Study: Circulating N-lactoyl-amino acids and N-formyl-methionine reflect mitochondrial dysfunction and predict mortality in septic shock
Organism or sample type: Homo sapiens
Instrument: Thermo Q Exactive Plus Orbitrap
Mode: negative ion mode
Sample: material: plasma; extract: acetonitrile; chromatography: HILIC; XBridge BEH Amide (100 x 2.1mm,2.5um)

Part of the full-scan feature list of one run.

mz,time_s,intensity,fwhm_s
291.125,87,5.6e5,3
444.171,87,4.9e5,5
225.059,87,4.6e5,5
295.228,87,3.6e5,5
225.070,87,3.2e5,7
126.017,87,3.1e5,12
185.155,87,3.0e5,5
269.212,87,2.8e5,6
293.212,87,2.2e5,5
241.039,87,2.1e5,3
159.994,87,1.9e5,3
223.134,87,1.8e5,3
135.971,87,1.7e5,3
188.010,87,1.7e5,5
190.051,87,1.6e5,6
155.061,87,1.5e5,5
207.012,87,9.1e4,6
183.103,88,6.3e5,6
271.228,88,3.8e5,7
242.013,88,2.6e5,6
232.059,88,2.5e5,6
419.208,88,2.2e5,5
147.020,88,2.1e5,6
86.025,88,2.0e5,109
94.030,88,2.0e5,5
102.064,88,1.8e5,25
222.992,88,1.4e5,9
122.025,88,1.4e5,13
239.060,88,1.3e5,10
298.247,88,1.1e5,5
124.040,88,1.0e5,3
178.992,90,5.8e5,6
892.607,90,5.3e5,6
137.024,90,5.1e5,8
142.051,90,4.6e5,7
847.560,90,3.2e5,6
164.035,90,3.1e5,10
852.612,90,2.5e5,3
309.171,90,2.5e5,6
211.046,90,2.3e5,5
890.592,90,1.9e5,5
123.902,90,1.8e5,7
329.176,90,1.7e5,5
243.197,90,1.4e5,13
851.593,90,1.2e5,6
269.140,90,8.7e4,6
236.105,91,5.4e5,6
213.034,91,4.6e5,6
823.561,91,4.5e5,7
221.155,91,4.1e5,7
180.067,91,4.0e5,9
209.118,91,3.7e5,9
482.295,91,3.2e5,6
241.181,91,2.4e5,8
220.147,91,2.1e5,6
225.113,91,1.7e5,9
239.165,91,1.7e5,12
404.208,91,1.7e5,6
181.123,91,1.5e5,8
181.992,91,1.2e5,5
397.179,91,1.2e5,5
826.595,91,1.1e5,5
821.545,91,8.3e4,6
313.120,91,4.7e4,10
790.538,92,7.5e5,6
748.528,92,5.9e5,6
722.513,92,4.9e5,5
774.544,92,3.6e5,6
191.002,92,3.4e5,7
291.996,92,3.3e5,8
772.529,92,3.0e5,6
151.053,92,3.0e5,6
191.108,92,2.9e5,10
445.333,92,2.3e5,9
593.479,92,2.3e5,10
173.072,92,2.2e5,9
595.495,92,1.9e5,9
788.523,92,1.6e5,5
825.576,92,1.6e5,8
147.118,92,1.5e5,7
165.043,92,1.4e5,7
197.049,92,1.2e5,8
162.020,92,1.2e5,6
134.025,92,1.2e5,8
220.976,92,1.0e5,9
720.497,92,9.0e4,5
987.574,92,8.5e4,5
152.986,92,6.5e4,7
295.807,92,4.7e4,102
155.071,93,6.7e5,8
149.048,93,4.0e5,7
225.008,93,3.9e5,6
750.544,93,3.7e5,6
90.734,93,2.7e5,5
171.012,93,2.3e5,6
814.560,93,2.1e5,6
162.056,93,1.8e5,7
827.594,93,1.6e5,13
90.845,93,1.3e5,5
266.024,93,1.2e5,7
830.592,93,9.7e4,6
871.624,93,6.4e4,6
227.997,94,7.5e5,6
714.508,94,5.7e5,5
180.103,94,5.4e5,5
279.614,94,4.8e5,6
742.540,94,4.6e5,6
134.061,94,2.4e5,8
284.223,94,1.9e5,6
425.255,94,1.8e5,7
429.301,94,1.8e5,6
225.125,94,1.7e5,6
716.522,94,1.5e5,5
256.076,94,1.5e5,5
445.191,94,1.5e5,6
218.013,94,1.5e5,10
212.050,94,1.3e5,5
195.103,94,1.2e5,6
135.056,94,1.2e5,12
73.515,94,1.1e5,6
379.072,94,9.7e4,7
343.995,94,7.9e4,10
525.076,94,7.0e4,6
90.958,94,6.8e4,7
130.931,94,6.6e4,15
165.019,94,4.9e4,11
125.900,94,4.5e4,24
167.108,95,7.6e5,9
155.108,95,6.6e5,6
315.254,95,5.0e5,5
156.067,95,4.9e5,6
121.102,95,4.3e5,6
455.248,95,4.2e5,5
330.032,95,4.1e5,7
211.025,95,3.7e5,11
82.954,95,3.7e5,6
387.185,95,3.5e5,6
215.165,95,3.5e5,6
203.997,95,3.3e5,12
194.046,95,2.5e5,5
120.046,95,1.7e5,3
108.022,95,1.6e5,3
214.109,95,1.5e5,5
332.029,95,1.5e5,7
247.072,95,1.5e5,5
84.951,95,1.4e5,6
201.982,95,1.4e5,6
313.239,95,1.2e5,6
223.061,95,9.4e4,5
247.155,95,7.1e4,8
154.051,95,6.7e4,15
223.098,95,6.4e4,8
123.045,95,6.2e4,15
333.207,95,5.8e4,5
146.926,95,4.3e4,13
233.155,95,4.0e4,66
183.103,97,7.9e5,6
98.025,97,7.7e5,7
298.087,97,7.5e5,5
213.150,97,7.4e5,5
202.051,97,6.7e5,5
761.581,97,5.6e5,7
199.098,97,5.2e5,5
163.076,97,4.6e5,9
173.118,97,3.9e5,6
349.152,97,3.2e5,4
211.134,97,3.1e5,4
289.131,97,3.1e5,4
128.035,97,2.4e5,7
254.061,97,2.2e5,5
201.150,97,2.2e5,5
199.134,97,1.9e5,4
862.554,97,1.8e5,4
537.416,97,1.8e5,5
733.551,97,1.5e5,6
311.223,97,1.4e5,7
234.077,97,1.4e5,4
233.067,97,1.3e5,4
267.091,97,1.3e5,6
265.075,97,1.2e5,12
201.113,97,1.2e5,7
181.087,97,1.0e5,19
277.144,97,9.0e4,8
74.025,97,7.7e4,77
135.030,97,6.7e4,12
224.971,97,5.9e4,6
207.103,97,5.6e4,11
759.566,98,6.0e5,6
85.030,98,2.8e5,14
439.374,98,1.7e5,5
208.976,98,1.4e5,6
314.097,98,1.4e5,5
787.598,98,1.2e5,8
138.056,98,1.1e5,9
189.056,98,1.0e5,5
228.205,98,9.0e4,5
204.981,98,5.8e4,7
168.067,98,4.9e4,9
159.103,99,7.8e5,6
211.059,99,3.5e5,14
263.129,99,3.0e5,6
222.114,99,2.2e5,4
423.239,99,2.1e5,5
424.119,99,1.9e5,6
111.009,99,1.8e5,19
159.030,99,1.6e5,7
423.098,99,1.3e5,11
183.030,99,1.3e5,5
229.072,99,1.1e5,5
178.051,99,7.5e4,13
128.072,99,7.0e4,13
792.577,99,4.9e4,15
818.555,99,4.7e4,12
227.033,99,3.7e4,13
283.109,100,7.6e5,14
141.092,100,7.6e5,16
177.040,100,3.4e5,11
626.346,100,1.5e5,6
389.270,100,1.1e5,26
213.186,100,7.0e4,5
254.623,101,7.2e5,6
602.347,101,5.9e5,5
565.363,101,3.2e5,5
563.347,101,2.8e5,4
568.362,101,1.5e5,5
117.071,101,1.0e5,5
600.331,101,1.0e5,5
209.082,101,9.2e4,6
585.353,101,8.6e4,5
200.093,101,5.6e4,19
297.124,101,5.4e4,6
211.097,101,5.0e4,24
187.098,101,4.8e4,28
220.887,101,3.4e4,28
449.255,102,7.8e5,5
524.278,102,7.4e5,5
480.310,102,5.3e5,6
556.326,102,3.4e5,5
561.331,102,2.2e5,5
512.250,102,1.7e5,4
624.389,102,1.6e5,5
171.103,102,1.6e5,30
540.331,102,1.3e5,5
581.321,102,9.5e4,5
583.337,102,7.4e4,5
197.155,102,6.5e4,5
557.321,104,6.8e5,6
500.279,104,5.0e5,6
512.269,104,3.4e5,6
478.294,104,2.7e5,6
256.629,104,1.6e5,4
268.040,104,1.4e5,15
341.170,104,1.2e5,6
552.331,104,9.3e4,5
328.162,104,9.1e4,7
110.976,104,5.5e4,11
476.278,105,3.3e5,6
243.899,105,2.1e5,7
819.552,105,1.3e5,12
821.568,105,1.2e5,8
843.552,105,4.4e4,11
143.991,105,3.8e4,13
377.093,105,3.3e4,11
139.076,105,3.0e4,13
452.279,106,2.8e5,7
161.914,106,1.3e5,11
214.033,106,8.8e4,12
245.895,106,8.7e4,6
191.056,106,7.5e4,12
426.214,106,6.4e4,12
847.583,106,6.0e4,6
425.123,106,5.1e4,13
169.018,106,3.5e4,14
409.082,106,2.9e4,7
129.007,107,1.5e5,7
129.105,107,1.4e5,7
162.940,107,1.1e5,11
109.041,107,9.2e4,60
179.051,107,6.7e4,12
281.101,107,6.4e4,7
179.047,107,3.1e4,11
180.055,108,1.6e5,12
355.072,108,1.6e5,18
179.049,108,8.2e4,12
179.066,108,7.6e4,12
129.073,108,7.5e4,17
460.000,108,6.9e4,8
179.064,108,6.3e4,13
869.675,108,5.9e4,25
398.124,108,5.4e4,13
764.557,108,4.9e4,10
742.550,108,4.6e4,6
762.542,108,4.2e4,6
203.129,108,4.1e4,21
148.970,108,3.4e4,8
394.056,110,5.5e5,10
117.030,110,5.4e5,12
129.031,110,1.7e5,12
132.868,110,1.2e5,26
171.986,110,9.2e4,7
458.003,110,7.6e4,6
216.078,110,5.5e4,17
164.018,110,5.4e4,17
861.550,110,5.1e4,7
153.019,110,4.5e4,20
172.088,110,4.3e4,13
432.312,110,4.3e4,17
169.048,110,4.2e4,10
87.011,110,3.8e4,10
747.566,110,2.8e4,5
274.080,111,3.1e5,12
136.892,111,1.3e5,18
243.992,111,9.1e4,13
101.981,111,7.3e4,12
87.012,111,6.8e4,8
198.997,111,4.9e4,7
123.056,111,4.8e4,54
135.895,111,4.4e4,18
229.047,111,3.9e4,5
439.374,111,3.7e4,10
264.035,111,3.5e4,5
122.036,111,3.3e4,30
427.270,111,3.1e4,6
425.078,112,8.4e4,10
446.088,112,6.6e4,8
147.012,112,6.0e4,18
239.129,112,4.7e4,18
133.051,112,4.0e4,11
213.045,112,3.8e4,9
136.863,112,3.7e4,20
134.007,112,3.6e4,19
240.036,112,3.3e4,5
243.056,113,2.1e5,12
331.061,113,1.7e5,13
174.056,113,1.4e5,16
113.097,113,1.3e5,20
156.024,113,9.6e4,12
152.072,113,8.7e4,16
134.865,113,7.6e4,29
119.947,113,7.5e4,11
183.066,113,5.3e4,18
212.038,113,5.2e4,12
230.103,113,4.8e4,15
167.837,113,4.1e4,6
185.082,113,4.1e4,24
326.111,113,3.8e4,6
94.995,113,3.6e4,10
169.834,113,3.2e4,7
249.113,113,2.9e4,14
121.944,113,2.9e4,5
156.991,114,2.8e5,98
149.061,114,2.7e5,18
268.997,114,1.7e5,13
367.037,114,1.6e5,10
115.035,114,8.6e4,7
108.020,114,6.3e4,16
133.992,114,5.8e4,13
168.981,114,5.7e4,11
170.082,114,5.7e4,15
220.976,114,5.3e4,12
83.037,114,4.4e4,10
212.081,114,3.5e4,10
197.118,114,3.5e4,16
115.034,114,3.3e4,10
222.992,116,4.5e5,12
188.072,116,1.6e5,17
199.018,116,9.8e4,11
115.043,116,7.6e4,12
171.056,116,4.4e4,31
265.066,116,3.5e4,13
181.010,116,3.1e4,9
166.015,116,2.9e4,18
125.900,116,2.9e4,7
96.970,117,6.7e4,13
213.017,117,5.5e4,9
162.020,117,4.2e4,21
143.916,117,4.1e4,21
163.034,117,3.4e4,16
154.948,117,3.1e4,7
116.072,117,3.1e4,16
175.025,117,3.1e4,6
165.019,117,2.9e4,12
391.286,118,8.2e5,26
130.066,118,7.7e5,17
239.093,118,4.3e5,15
223.055,118,3.6e5,13
172.958,118,1.9e5,12
221.039,118,1.7e5,16
197.043,118,1.5e5,15
151.076,118,1.0e5,15
242.176,118,9.5e4,20
271.094,118,8.9e4,11
186.077,118,7.5e4,21
160.040,118,6.6e4,15
100.986,118,5.4e4,12
348.024,118,4.4e4,10
371.105,118,3.5e4,6
122.976,118,3.5e4,9
534.251,118,3.5e4,12
298.075,118,3.4e4,11
